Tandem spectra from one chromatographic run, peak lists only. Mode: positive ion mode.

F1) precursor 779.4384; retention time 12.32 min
mz,intensity
122.096,36
127.036,5
150.128,8
185.041,5
265.247,8
313.270,8
339.290,16
340.289,8
495.559,6
497.306,68
498.305,18
523.323,100
524.322,35
525.333,15
578.528,6

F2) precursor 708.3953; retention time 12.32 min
mz,intensity
122.111,5
158.965,5
193.118,4
237.107,4
249.147,5
259.157,4
277.211,4
288.139,4
323.259,4
383.138,7
384.168,5
430.314,4
439.201,30
440.206,20
495.264,100
496.267,41
497.279,12
537.389,5
551.324,64
552.324,16
553.330,7
607.389,21
608.397,8
609.404,6
609.472,4
639.354,4
661.471,4
663.453,61
664.457,28
665.453,11
704.636,5
705.138,10
705.499,7
705.808,5
706.130,5
706.398,6

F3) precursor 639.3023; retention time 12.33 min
mz,intensity
135.084,62
215.105,100
226.946,77
261.147,83
262.151,48
265.962,49
283.262,91
291.275,43
295.028,55
303.136,44
309.320,45
311.335,48
312.294,53
319.249,65
335.255,60
339.183,52
368.887,43
371.161,41
371.882,52
431.909,47
455.321,45
463.869,46
474.922,47
499.389,52
508.431,42
522.263,62
523.256,91
559.494,44
569.311,93
594.388,45
595.509,47
612.290,58
635.599,45
636.487,42
637.425,61
637.552,54

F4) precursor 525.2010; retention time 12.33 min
mz,intensity
156.074,17
206.099,17
226.945,20
252.870,25
254.289,25
254.870,18
255.284,22
296.291,20
301.119,17
304.975,26
312.323,22
313.327,18
323.225,17
330.840,19
340.357,42
361.367,19
361.889,24
376.257,17
380.422,22
382.283,17
436.492,16
447.273,25
455.323,17
481.492,19
485.369,24
508.551,25
522.353,18
522.398,19
522.595,100
523.263,26
523.314,17
523.598,100

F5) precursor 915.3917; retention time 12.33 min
mz,intensity
151.129,2
159.113,2
188.138,2
189.089,2
226.953,4
255.185,2
257.097,11
259.074,3
297.100,2
301.085,2
313.287,3
339.292,8
347.189,3
371.165,2
401.946,2
409.119,2
494.565,11
495.567,5
497.304,5
520.258,2
523.326,7
535.449,2
551.261,7
552.262,6
553.278,3
593.176,2
639.282,2
779.046,2
779.563,100
780.569,34
781.568,14
782.563,2
912.626,3
912.767,3
913.619,3
913.738,3

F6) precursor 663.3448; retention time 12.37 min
mz,intensity
153.088,15
158.959,14
165.125,17
175.089,17
217.102,17
253.874,13
256.162,14
275.166,15
304.121,17
309.232,13
309.274,14
362.932,17
383.143,39
383.268,16
384.149,14
421.666,15
439.203,93
440.200,20
481.209,13
495.264,100
496.270,41
497.269,22
524.839,15
551.331,48
553.379,14
595.372,14
607.388,28
608.390,34
608.456,13
609.399,14
609.453,12
614.321,15
660.440,17
661.354,24
661.482,16
661.519,19

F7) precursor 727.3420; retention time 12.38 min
mz,intensity
685.435,100
686.438,52
687.442,12
688.440,2

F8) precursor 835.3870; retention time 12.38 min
mz,intensity
147.120,4
173.078,100
173.116,5
173.165,4
174.081,13
175.082,5
175.123,7
176.147,13
185.137,6
201.949,5
221.991,5
226.949,21
229.141,5
251.110,5
258.137,5
270.987,7
294.933,7
299.155,5
327.191,4
362.924,11
365.985,5
367.162,5
430.904,11
498.897,7
505.819,5
541.415,5
561.176,5
566.895,9
567.538,5
583.254,11
685.425,11
702.859,8
770.845,7
771.838,8
772.379,5
832.510,6

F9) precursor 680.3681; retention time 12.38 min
mz,intensity
135.000,5
147.120,5
195.104,6
195.134,8
207.032,6
222.076,5
226.952,8
268.990,5
272.132,5
282.072,5
307.106,6
341.021,6
355.066,12
359.025,12
383.138,12
429.086,17
439.203,21
440.205,17
474.949,5
495.264,100
496.266,54
497.278,11
525.012,5
551.326,42
552.330,15
553.329,7
558.361,5
607.390,16
608.397,9
640.359,5
663.452,97
664.456,51
665.456,19
668.872,5
677.459,6
678.493,7

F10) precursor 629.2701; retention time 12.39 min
mz,intensity
129.954,38
134.964,26
155.025,30
156.940,29
166.041,27
172.151,24
178.976,29
201.014,32
261.099,25
270.894,31
287.160,24
320.828,28
325.984,34
349.050,25
349.088,25
358.186,25
362.834,29
363.822,29
387.221,34
397.002,29
493.759,29
501.163,35
502.064,24
529.153,38
563.267,32
593.193,35
595.180,30
598.238,31
603.691,27
611.316,25
614.415,49
626.157,33
626.257,25
627.186,100
627.220,51
627.277,27

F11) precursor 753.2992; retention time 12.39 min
mz,intensity
94.038,20
122.068,6
150.083,18
151.099,6
226.886,8
227.043,6
280.980,6
303.050,7
332.978,7
339.072,6
362.823,6
393.084,7
419.655,8
439.069,11
447.025,6
507.079,7
613.182,7
614.221,6
624.107,6
663.271,8
683.230,10
685.240,72
685.388,6
686.242,44
693.152,12
695.144,7
695.164,7
696.332,6
709.177,100
709.303,7
710.185,81
711.181,74
711.280,6
711.682,6
712.180,53
713.194,14

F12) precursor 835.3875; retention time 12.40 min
mz,intensity
146.067,3
147.074,3
156.945,4
158.918,3
171.013,3
173.028,100
173.079,3
174.036,11
174.073,3
175.072,5
176.072,3
177.085,3
226.886,18
227.031,4
266.174,3
268.884,3
287.119,4
291.101,3
313.075,3
362.821,6
430.793,8
551.344,4
566.732,6
583.093,3
634.754,3
663.275,3
685.238,8
686.242,4
702.660,7
769.521,3
770.633,4
771.265,4
772.266,3
780.370,4
831.334,3
833.331,3

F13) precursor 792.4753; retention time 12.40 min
mz,intensity
45.953,7
122.060,11
125.070,26
127.052,9
129.067,7
130.025,8
130.122,100
131.121,7
134.078,12
136.073,52
158.923,9
185.058,7
226.894,7
343.033,8
362.830,7
377.159,7
383.912,7
388.737,7
430.815,9
443.239,8
449.202,8
460.672,8
463.140,12
464.141,7
483.122,7
553.194,7
590.695,8
597.261,7
659.204,7
668.245,8
685.250,11
727.252,18
774.490,7
789.120,8
790.261,8
790.378,7

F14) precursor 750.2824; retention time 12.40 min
mz,intensity
126.009,4
263.962,3
310.872,5
340.887,3
343.118,4
369.135,4
383.117,4
419.133,4
430.798,4
447.777,9
474.790,3
495.129,6
497.148,4
521.071,3
553.320,4
573.160,4
597.086,4
663.264,5
664.262,4
683.255,6
683.316,4
685.239,24
686.242,18
687.250,5
693.148,6
695.155,6
709.178,100
709.383,5
710.181,51
711.178,50
712.178,28
712.239,6
713.174,6
714.184,4
729.304,4
747.294,4

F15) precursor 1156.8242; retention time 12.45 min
mz,intensity
150.123,4
158.966,4
171.115,5
226.949,21
265.955,4
273.182,4
305.255,5
362.933,5
393.221,5
405.135,5
415.315,4
430.910,6
431.970,4
453.411,4
456.055,5
474.925,4
490.876,5
494.562,100
494.658,5
495.564,45
496.461,4
496.499,4
496.568,6
497.446,4
498.892,5
545.021,5
665.488,4
679.714,4
737.499,4
824.398,4
880.881,4
909.570,4
1019.033,5
1023.751,4
1040.333,4
1142.018,4

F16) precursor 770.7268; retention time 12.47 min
mz,intensity
108.080,90
109.082,12
112.085,8
158.961,35
160.963,9
226.950,100
255.931,6
265.249,6
268.183,6
337.154,7
353.919,7
362.925,38
392.921,8
403.254,6
409.355,8
410.132,6
430.908,38
431.913,8
432.915,6
441.254,6
442.772,8
453.368,6
468.387,6
498.894,55
535.185,6
546.931,6
566.876,19
594.871,7
634.870,24
702.859,8
705.634,6
712.799,6
719.876,6
730.593,6
733.435,6
749.527,6

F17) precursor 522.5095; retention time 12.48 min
mz,intensity
117.093,14
175.068,12
182.899,17
184.890,15
240.266,9
241.158,21
245.116,100
246.115,37
254.282,15
268.298,27
270.313,12
275.112,13
312.317,12
322.006,11
322.138,17
328.845,10
330.842,14
332.857,13
344.896,13
454.198,12
455.277,14
457.334,12
458.948,11
462.981,13
465.510,13
505.361,13
519.556,11
520.570,71

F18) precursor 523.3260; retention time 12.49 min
mz,intensity
140.145,11
156.175,11
158.961,12
184.890,9
225.146,12
226.947,12
245.113,100
246.113,10
247.115,10
255.285,11
263.040,10
282.319,9
294.320,9
301.139,9
312.324,11
332.853,10
342.034,13
354.896,9
385.263,9
386.866,15
389.846,10
391.152,10
397.231,10
453.915,12
455.300,20
456.836,12
459.263,9
474.253,11
490.333,10
492.547,10
493.519,11
520.564,26
521.228,15
521.302,10
521.364,9
521.411,9

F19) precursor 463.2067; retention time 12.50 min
mz,intensity
127.143,47
149.020,50
158.961,33
189.083,34
209.094,41
226.953,100
227.952,39
311.197,41
326.879,42
362.925,35
381.131,37
391.136,32
392.885,39
393.204,63
394.211,35
395.267,38
396.213,38
396.982,37
419.256,36
426.930,35
430.948,40
453.033,33
461.176,40
461.256,25
461.325,37
461.364,78

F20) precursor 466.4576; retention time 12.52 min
mz,intensity
129.963,5
133.016,5
158.942,6
226.913,9
227.079,6
227.916,6
228.066,6
242.261,5
242.886,7
243.073,4
265.920,16
266.930,5
270.279,7
271.271,6
279.050,5
348.279,6
362.865,5
362.899,5
364.105,6
395.165,6
419.871,5
424.281,5
427.217,5
427.278,5
430.829,4
462.951,4
463.217,10
463.700,6
464.223,6
464.434,9
466.457,100

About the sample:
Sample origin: Cyanobacteria
Mass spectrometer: maXis
Preparation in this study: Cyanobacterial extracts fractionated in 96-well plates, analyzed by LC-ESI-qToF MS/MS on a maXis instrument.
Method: LC-ESI-qToF MS/MS, maXis
Project: Cyanobacteria
Accession: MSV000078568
